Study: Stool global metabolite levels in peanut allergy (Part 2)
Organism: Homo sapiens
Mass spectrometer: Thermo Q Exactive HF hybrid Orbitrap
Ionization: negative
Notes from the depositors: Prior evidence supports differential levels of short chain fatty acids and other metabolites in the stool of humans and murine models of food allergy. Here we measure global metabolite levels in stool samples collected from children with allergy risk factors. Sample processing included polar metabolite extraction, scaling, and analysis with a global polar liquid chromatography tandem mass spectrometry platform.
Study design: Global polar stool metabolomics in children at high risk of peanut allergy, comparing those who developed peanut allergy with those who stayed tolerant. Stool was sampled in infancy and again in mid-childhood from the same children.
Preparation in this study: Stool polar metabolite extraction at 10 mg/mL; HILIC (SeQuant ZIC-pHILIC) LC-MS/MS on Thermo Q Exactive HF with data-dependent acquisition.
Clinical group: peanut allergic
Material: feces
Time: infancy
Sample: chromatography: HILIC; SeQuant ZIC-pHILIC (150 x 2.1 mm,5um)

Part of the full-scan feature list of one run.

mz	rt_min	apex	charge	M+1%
347.8854	26.44	2.8e5	-	-
101.0026	26.44	1.9e5	-	-
506.8320	26.44	1.2e5	-	-
440.8602	26.44	1.2e5	-	-
484.8504	26.44	9.8e4	-	-
89.0383	26.44	8.8e4	-	-
559.8140	26.44	6.6e4	-	-
344.8779	26.44	5.9e4	-	-
367.8816	26.46	1.9e5	-	-
612.7963	26.46	1.6e5	-	-
93.0003	26.46	9.1e4	-	-
166.9183	26.48	7.4e4	-	-
100.9664	26.50	1.7e5	-	-
101.0032	26.50	1.7e5	-	-
121.0287	26.50	1.6e5	-	-
115.0756	26.50	1.2e5	-	-
145.0066	26.50	7.4e4	-	-
122.9916	26.50	6.7e4	-	-
171.1385	26.50	6.5e4	-	-
122.9422	26.50	6.1e4	-	-
824.7250	26.52	1.1e5	-	-
144.9433	26.52	8.1e4	-	-
89.0083	26.61	8.4e4	-	-
101.0027	26.69	9.7e4	-	-
129.0549	26.71	6.0e4	-	-
91.0388	26.73	7.2e4	-	-
101.0234	26.78	5.7e4	-	-
89.0385	26.80	7.5e4	-	-
101.0234	26.90	7.0e4	-	-
89.0388	26.93	7.4e4	-	-
95.9791	26.95	6.6e4	1	12
89.0383	27.03	7.6e4	-	-
146.9652	27.08	3.6e5	-	-
288.8867	27.19	8.5e4	-	-
89.0081	27.19	7.5e4	-	-
255.9005	27.19	6.2e4	-	-
166.0537	27.21	7.6e4	-	-
89.0386	27.26	7.0e4	-	-
101.0234	27.28	7.5e4	-	-
91.0389	27.30	8.5e4	-	-
93.0003	27.30	8.0e4	-	-
244.9054	27.39	6.8e4	-	-
204.9128	27.41	2.1e5	-	-
115.0756	27.50	8.6e4	-	-
162.9393	27.50	7.1e4	-	-
89.0084	27.52	7.1e4	-	-
160.9115	27.61	1.5e5	-	-
89.0081	27.61	8.3e4	-	-
121.0286	27.66	1.4e5	-	-
89.0084	27.66	8.4e4	-	-
171.1384	27.66	8.1e4	-	-
116.9356	27.73	1.9e5	-	-
282.8875	27.73	1.8e5	-	-
244.9315	27.73	7.7e4	-	-
101.0597	27.73	6.7e4	-	-
139.9452	27.73	6.5e4	-	-
160.9123	27.75	1.9e5	-	-
140.0051	27.75	5.8e4	-	-
123.9798	27.77	5.9e4	-	-
262.9037	27.79	2.2e5	-	-
119.0008	27.79	1.5e5	-	-
115.0756	27.79	8.5e4	-	-
100.9647	27.79	7.2e4	-	-
101.0234	27.79	6.7e4	-	-
292.8276	27.81	2.3e5	-	-
254.8627	27.81	2.0e5	-	-
276.8536	27.81	2.0e5	-	-
242.8949	27.81	1.9e5	-	-
420.7999	27.81	1.1e5	-	-
74.9667	27.81	9.9e4	-	-
159.9650	27.81	7.0e4	-	-
382.8437	27.81	6.4e4	-	-
164.0712	27.81	6.0e4	-	-
95.9792	27.81	5.7e4	-	-
436.7737	27.84	2.9e5	-	-
398.8178	27.84	2.8e5	1	7
320.8433	27.84	2.7e5	-	-
374.7731	27.84	1.5e5	-	-
100.9637	27.84	1.0e5	-	-
89.0387	27.84	9.1e4	-	-
184.9289	27.84	6.4e4	-	-
536.7301	27.84	6.4e4	-	-
200.9414	27.86	1.9e5	-	-
177.9309	27.86	1.9e5	-	-
222.8850	27.86	1.3e5	-	-
358.7994	27.86	9.6e4	-	-
438.7716	27.86	8.3e4	-	-
129.0550	27.86	5.8e4	-	-
498.7747	27.86	5.8e4	-	-
161.9522	27.88	2.5e5	-	-
360.8620	27.88	2.0e5	-	-
116.9810	27.88	2.0e5	-	-
156.9130	27.88	2.0e5	-	-
160.9849	27.88	1.9e5	-	-
254.8715	27.88	1.3e5	-	-
294.8256	27.88	6.9e4	-	-
101.0234	27.90	7.0e4	-	-
141.9730	27.92	2.7e5	-	-
144.9538	27.92	1.5e5	-	-
143.1071	27.92	1.5e5	-	-
160.9867	27.92	1.2e5	-	-
166.0537	27.92	7.4e4	-	-
161.9441	27.92	7.1e4	-	-
117.9620	27.92	7.0e4	-	-
161.0450	27.92	6.0e4	-	-
117.9540	27.92	5.7e4	-	-
160.9114	27.94	1.9e5	-	-
116.9359	27.94	1.8e5	-	-
89.0080	27.94	8.7e4	-	-
139.9444	27.94	7.1e4	-	-
261.9090	27.94	6.2e4	-	-
198.8537	27.94	5.9e4	-	-
100.9647	27.96	6.3e4	-	-
89.0382	28.00	8.0e4	-	-
116.9355	28.02	1.4e5	-	-
95.9792	28.02	6.4e4	-	-
115.0755	28.04	9.4e4	-	-
160.9860	28.06	1.3e5	-	-
166.0535	28.06	7.4e4	-	-
116.9356	28.08	1.3e5	-	-
160.9119	28.10	9.5e4	-	-
116.9820	28.10	9.0e4	-	-
89.0084	28.10	8.6e4	-	-
93.0003	28.12	6.5e4	-	-
89.0387	28.15	8.2e4	-	-
89.0383	28.19	8.0e4	-	-
101.0598	28.27	5.6e4	-	-
129.0548	28.27	5.6e4	-	-
129.0550	28.29	5.7e4	-	-
89.0081	28.32	7.4e4	-	-
118.9568	28.34	1.3e5	-	-
89.0382	28.45	6.9e4	-	-
89.0085	28.54	7.1e4	-	-
89.0384	28.61	7.8e4	-	-
89.0079	28.61	6.2e4	-	-
122.9668	28.67	1.3e5	-	-
89.0084	28.67	7.5e4	-	-
89.0079	28.78	6.8e4	-	-
122.9668	28.80	1.4e5	-	-
89.0384	28.87	7.9e4	-	-
95.9791	28.89	5.9e4	-	-
89.0083	29.05	8.1e4	-	-
91.0389	29.18	8.5e4	-	-
89.0385	29.20	7.8e4	-	-
89.0086	29.40	7.5e4	-	-
101.0234	29.40	6.9e4	-	-
89.0390	29.40	5.8e4	-	-
89.0385	29.48	7.8e4	-	-
91.0388	29.53	9.4e4	-	-
89.0085	29.59	7.6e4	-	-
89.0385	29.68	8.0e4	-	-
91.0388	29.84	7.1e4	-	-
